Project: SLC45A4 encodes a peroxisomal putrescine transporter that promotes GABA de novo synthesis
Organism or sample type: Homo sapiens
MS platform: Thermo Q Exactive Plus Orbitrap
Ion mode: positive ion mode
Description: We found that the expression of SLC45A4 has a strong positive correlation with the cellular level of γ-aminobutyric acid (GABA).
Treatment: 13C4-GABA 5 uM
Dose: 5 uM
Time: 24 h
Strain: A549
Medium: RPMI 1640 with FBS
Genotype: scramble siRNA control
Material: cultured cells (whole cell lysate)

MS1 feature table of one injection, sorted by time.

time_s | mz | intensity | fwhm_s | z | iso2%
377 | 273.073 | 3.1e4 | 7 | - | -
378 | 169.151 | 3.1e4 | 4 | - | -
378 | 170.154 | 1.6e5 | 7 | - | -
378 | 216.867 | 7.7e4 | 20 | - | -
379 | 164.141 | 2.0e5 | 7 | - | -
379 | 157.097 | 6.0e4 | 10 | - | -
379 | 163.125 | 4.6e4 | 7 | - | -
379 | 135.097 | 3.7e4 | 8 | - | -
379 | 241.971 | 3.2e4 | 7 | - | -
379 | 183.032 | 4.1e4 | 14 | - | -
379 | 162.114 | 3.9e4 | 7 | - | -
379 | 258.169 | 3.2e4 | 13 | - | -
380 | 128.107 | 3.6e4 | 17 | - | -
380 | 166.135 | 8.5e4 | 7 | - | -
380 | 154.645 | 6.8e4 | 11 | - | -
380 | 96.045 | 4.8e4 | 20 | - | -
381 | 381.252 | 4.7e4 | 17 | - | -
381 | 248.169 | 3.1e4 | 17 | - | -
381 | 166.086 | 4.3e4 | 13 | - | -
382 | 550.894 | 3.8e4 | 14 | - | -
382 | 99.092 | 3.6e4 | 17 | - | -
382 | 114.066 | 3.2e4 | 11 | - | -
382 | 137.107 | 3.6e4 | 13 | - | -
382 | 204.226 | 1.5e5 | 33 | - | -
382 | 211.012 | 1.0e5 | 17 | - | -
383 | 452.917 | 6.7e4 | 23 | - | -
383 | 147.162 | 6.1e4 | 33 | - | -
383 | 170.117 | 3.9e4 | 15 | - | -
383 | 422.289 | 3.2e4 | 10 | - | -
383 | 143.081 | 3.3e4 | 16 | - | -
383 | 89.079 | 5.0e4 | 18 | - | -
383 | 219.174 | 3.2e4 | 12 | - | -
384 | 158.972 | 5.1e4 | 20 | - | -
384 | 192.138 | 4.4e4 | 19 | - | -
384 | 534.918 | 3.8e4 | 22 | - | -
384 | 214.987 | 3.3e4 | 13 | - | -
384 | 180.138 | 3.2e4 | 14 | - | -
384 | 112.979 | 3.2e4 | 14 | - | -
384 | 134.117 | 1.1e5 | 17 | - | -
384 | 444.379 | 5.4e4 | 16 | - | -
384 | 336.310 | 4.0e4 | 12 | - | -
385 | 203.995 | 4.2e4 | 13 | - | -
385 | 291.252 | 3.4e4 | 11 | - | -
385 | 158.165 | 7.9e4 | 19 | - | -
385 | 139.050 | 5.4e4 | 12 | - | -
385 | 125.071 | 5.1e4 | 15 | - | -
385 | 252.188 | 4.0e4 | 14 | - | -
385 | 297.903 | 3.9e4 | 11 | - | -
385 | 127.050 | 3.4e4 | 8 | - | -
385 | 282.013 | 7.4e4 | 11 | - | -
385 | 156.138 | 5.1e4 | 18 | - | -
385 | 188.128 | 3.3e4 | 9 | - | -
386 | 146.117 | 2.6e5 | 16 | - | -
386 | 297.990 | 1.6e5 | 11 | - | -
386 | 322.185 | 1.0e5 | 11 | - | -
386 | 97.992 | 3.6e4 | 11 | - | -
386 | 164.078 | 3.6e4 | 14 | - | -
386 | 89.060 | 3.4e4 | 10 | - | -
386 | 189.018 | 3.1e4 | 6 | - | -
386 | 146.081 | 3.7e4 | 16 | - | -
386 | 90.092 | 9.0e4 | 17 | - | -
386 | 222.112 | 4.8e4 | 16 | - | -
386 | 344.156 | 3.6e4 | 11 | - | -
386 | 235.153 | 3.5e4 | 12 | - | -
386 | 156.102 | 3.4e4 | 14 | - | -
386 | 141.065 | 3.3e4 | 13 | - | -
386 | 388.341 | 3.2e4 | 10 | - | -
387 | 354.941 | 1.4e5 | 13 | - | -
387 | 105.034 | 4.3e4 | 13 | - | -
387 | 255.980 | 4.2e4 | 8 | - | -
387 | 436.341 | 3.8e4 | 8 | - | -
387 | 145.133 | 3.7e4 | 15 | - | -
387 | 202.026 | 3.3e4 | 6 | - | -
387 | 302.195 | 3.1e4 | 9 | - | -
387 | 120.102 | 3.1e4 | 9 | - | -
387 | 106.086 | 1.6e5 | 16 | - | -
387 | 196.154 | 1.6e5 | 12 | - | -
387 | 238.201 | 1.2e5 | 12 | - | -
387 | 419.274 | 9.4e4 | 10 | 1 | -
387 | 407.282 | 7.1e4 | 8 | - | -
387 | 139.018 | 4.9e4 | 17 | - | -
387 | 117.091 | 4.8e4 | 14 | - | -
387 | 326.253 | 4.5e4 | 15 | - | -
387 | 130.086 | 4.4e4 | 14 | - | -
387 | 401.206 | 4.3e4 | 14 | - | -
387 | 190.050 | 3.9e4 | 19 | - | -
387 | 211.096 | 3.8e4 | 11 | - | -
387 | 202.000 | 3.5e4 | 13 | - | -
387 | 147.080 | 3.2e4 | 12 | - | -
387 | 76.076 | 3.2e4 | 9 | - | -
387 | 202.056 | 1.5e5 | 15 | - | -
387 | 149.059 | 1.2e5 | 15 | - | -
387 | 388.211 | 1.1e5 | 9 | 1 | -
387 | 284.185 | 9.3e4 | 10 | - | -
387 | 240.180 | 8.7e4 | 12 | - | -
387 | 74.061 | 5.4e4 | 19 | - | -
387 | 125.025 | 4.8e4 | 20 | - | -
387 | 165.965 | 4.4e4 | 17 | - | -
387 | 196.126 | 4.0e4 | 14 | - | -
387 | 215.223 | 3.9e4 | 15 | - | -
